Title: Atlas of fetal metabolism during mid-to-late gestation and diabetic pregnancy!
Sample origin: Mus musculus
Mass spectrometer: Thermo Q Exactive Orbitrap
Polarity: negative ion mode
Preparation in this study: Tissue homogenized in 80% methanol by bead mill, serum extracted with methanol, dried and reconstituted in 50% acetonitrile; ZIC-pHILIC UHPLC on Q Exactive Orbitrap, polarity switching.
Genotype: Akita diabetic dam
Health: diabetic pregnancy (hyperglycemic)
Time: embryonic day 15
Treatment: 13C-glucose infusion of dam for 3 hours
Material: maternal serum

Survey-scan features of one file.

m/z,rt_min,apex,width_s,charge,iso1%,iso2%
316.1151,5.14,5.2e4,21,-,-,-
203.0483,5.14,5.2e4,28,-,-,-
124.9530,5.14,5.2e4,18,-,-,-
403.1104,5.14,4.6e4,30,-,-,-
406.0889,5.14,4.5e4,15,-,-,-
182.9801,5.14,4.1e4,34,-,-,-
124.9850,5.14,3.9e4,18,-,-,-
132.1013,5.14,3.3e4,43,-,-,-
443.0910,5.14,3.3e4,18,-,-,-
182.9437,5.14,3.0e4,22,-,-,-
164.9534,5.14,2.4e4,37,-,-,-
199.1081,5.18,3.1e5,30,-,-,-
389.0838,5.18,1.3e5,24,-,-,-
199.0181,5.18,1.3e5,30,-,-,-
399.2858,5.18,8.0e4,27,-,-,-
157.0601,5.18,7.5e4,27,-,-,-
79.9554,5.18,5.1e4,18,-,-,-
602.1957,5.18,5.0e4,18,-,-,-
422.1420,5.18,4.8e4,43,-,-,-
355.0533,5.18,4.3e4,15,-,-,-
121.0489,5.18,3.6e4,33,-,-,-
326.9485,5.18,3.5e4,15,-,-,-
99.0067,5.18,2.8e4,62,-,-,-
185.1533,5.18,1.7e4,21,-,-,-
384.1048,5.18,1.5e4,15,-,-,-
198.9625,5.24,5.5e5,25,-,-,-
199.0285,5.24,4.4e5,30,-,-,-
199.0454,5.24,3.4e5,18,-,-,-
199.0237,5.24,2.1e5,30,-,-,-
398.8685,5.24,1.6e5,27,-,-,-
259.1288,5.24,1.1e5,40,-,-,-
425.0769,5.24,9.2e4,24,-,-,-
716.2034,5.24,8.8e4,18,-,-,-
411.1270,5.24,6.7e4,52,-,-,-
516.1583,5.24,5.8e4,25,-,-,-
224.0365,5.24,4.8e4,37,-,-,-
293.1131,5.24,4.3e4,30,-,-,-
126.9939,5.24,4.0e4,24,-,-,-
810.2120,5.24,4.0e4,21,-,-,-
738.1846,5.24,3.3e4,18,-,-,-
724.1893,5.24,2.9e4,15,-,-,-
399.0374,5.24,2.5e4,21,-,-,-
151.0146,5.24,2.2e4,21,-,-,-
190.0340,5.24,2.0e4,30,-,-,-
303.0100,5.29,3.6e5,52,-,-,-
477.0576,5.29,3.1e5,21,1,14,-
406.0701,5.29,2.1e5,30,-,-,-
225.0326,5.29,1.9e5,40,-,-,-
607.1107,5.29,1.9e5,21,1,24,-
599.1248,5.29,1.5e5,21,-,-,-
821.1513,5.29,1.2e5,18,1,18,-
78.9570,5.29,9.7e4,27,-,-,-
302.0137,5.29,8.8e4,49,-,-,-
203.0292,5.29,8.5e4,21,-,-,-
459.0473,5.29,8.2e4,21,-,-,-
403.0117,5.29,7.7e4,18,-,-,-
99.7706,5.29,7.2e4,24,-,-,-
547.0605,5.29,7.1e4,25,-,-,-
298.9619,5.29,6.3e4,27,-,-,-
197.0803,5.29,5.2e4,40,-,-,-
277.0136,5.29,4.3e4,37,-,-,-
536.1266,5.29,4.2e4,15,-,-,-
485.0433,5.29,3.3e4,27,-,-,-
569.1617,5.29,2.7e4,106,-,-,-
79.9648,5.29,2.3e4,24,-,-,-
167.0335,5.29,2.2e4,18,-,-,-
503.0537,5.34,2.6e5,30,-,-,-
398.9897,5.34,2.0e5,21,-,-,-
610.1674,5.34,2.0e5,30,1,23,-
199.0740,5.34,1.9e5,27,-,-,-
242.0769,5.34,1.9e5,30,1,13,-
199.0701,5.34,1.5e5,55,-,-,-
183.0292,5.34,1.5e5,27,-,-,-
399.2989,5.34,1.0e5,27,-,-,-
637.0804,5.34,8.8e4,24,-,-,-
399.1158,5.34,7.4e4,27,-,-,-
843.1323,5.34,7.2e4,27,-,-,-
502.0577,5.34,7.1e4,27,-,-,-
829.1367,5.34,6.2e4,21,-,-,-
511.0394,5.34,5.9e4,37,-,-,-
399.1922,5.34,5.1e4,12,-,-,-
182.9956,5.34,4.4e4,84,-,-,-
606.1139,5.34,4.4e4,18,-,-,-
202.1185,5.34,3.2e4,15,-,-,-
129.9985,5.34,2.8e4,30,-,-,-
618.1530,5.34,2.6e4,27,-,-,-
851.1177,5.34,2.2e4,18,-,-,-
837.1230,5.34,2.1e4,12,-,-,-
589.0169,5.34,1.8e4,27,-,-,-
199.0462,5.39,3.8e5,27,-,-,-
317.0167,5.39,2.5e5,21,-,-,-
199.0491,5.39,1.4e5,40,-,-,-
629.0927,5.39,1.2e5,30,-,-,-
643.0886,5.39,1.2e5,30,1,17,-
146.0805,5.39,1.1e5,34,-,-,-
437.0364,5.39,9.9e4,40,-,-,-
115.0019,5.39,9.4e4,34,-,-,-
199.0960,5.39,6.7e4,49,-,-,-
832.1943,5.39,6.3e4,30,-,-,-
199.0564,5.39,6.2e4,18,-,-,-
